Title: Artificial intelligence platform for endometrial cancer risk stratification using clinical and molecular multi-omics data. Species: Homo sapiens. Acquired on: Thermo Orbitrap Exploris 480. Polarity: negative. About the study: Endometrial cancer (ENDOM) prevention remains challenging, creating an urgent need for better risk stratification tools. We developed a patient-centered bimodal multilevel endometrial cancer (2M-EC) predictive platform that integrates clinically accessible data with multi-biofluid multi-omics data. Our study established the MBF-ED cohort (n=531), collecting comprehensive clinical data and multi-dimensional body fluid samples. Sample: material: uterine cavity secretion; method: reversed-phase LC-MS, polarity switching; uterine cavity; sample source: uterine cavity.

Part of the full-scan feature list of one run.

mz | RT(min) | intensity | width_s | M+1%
136.040 | 4.99 | 5.6e5 | 6 | -
255.114 | 5.00 | 1.1e6 | 5 | -
103.040 | 5.00 | 1.1e6 | 9 | -
317.114 | 5.00 | 8.8e5 | 4 | -
200.093 | 5.00 | 7.2e5 | 6 | -
254.103 | 5.00 | 6.0e5 | 3 | -
387.120 | 5.00 | 5.5e5 | 3 | -
89.024 | 5.01 | 3.9e6 | 7 | -
238.072 | 5.01 | 3.3e6 | 4 | 14
124.007 | 5.01 | 1.6e6 | 4 | -
548.776 | 5.01 | 7.7e5 | 4 | 58
156.103 | 5.01 | 6.5e5 | 7 | -
273.125 | 5.01 | 5.2e5 | 3 | -
210.077 | 5.03 | 3.9e6 | 3 | 13
418.160 | 5.03 | 2.5e6 | 5 | 42
301.159 | 5.03 | 9.7e5 | 3 | -
157.087 | 5.03 | 9.6e5 | 7 | -
230.997 | 5.03 | 8.8e5 | 5 | -
92.928 | 5.03 | 7.7e5 | 3 | -
94.925 | 5.03 | 5.7e5 | 3 | -
269.130 | 5.04 | 6.9e5 | 5 | -
567.315 | 5.06 | 9.5e5 | 4 | 28
175.098 | 5.06 | 7.4e5 | 6 | -
561.749 | 5.08 | 5.6e5 | 6 | 67
89.024 | 5.09 | 4.0e6 | 7 | -
359.072 | 5.09 | 2.4e6 | 4 | 19
335.111 | 5.09 | 1.3e6 | 4 | -
449.204 | 5.09 | 9.9e5 | 4 | 24
233.080 | 5.09 | 7.7e5 | 3 | -
253.062 | 5.09 | 7.6e5 | 4 | -
441.075 | 5.09 | 7.3e5 | 3 | -
329.077 | 5.09 | 6.3e5 | 4 | -
100.934 | 5.10 | 4.6e6 | 42 | -
775.314 | 5.10 | 1.8e6 | 5 | 80
353.055 | 5.10 | 7.4e5 | 3 | 19
884.948 | 5.10 | 7.0e5 | 3 | 76
981.503 | 5.10 | 6.8e5 | 5 | 168
192.067 | 5.10 | 6.4e5 | 3 | -
653.266 | 5.10 | 6.3e5 | 4 | 58
389.135 | 5.11 | 1.4e6 | 3 | -
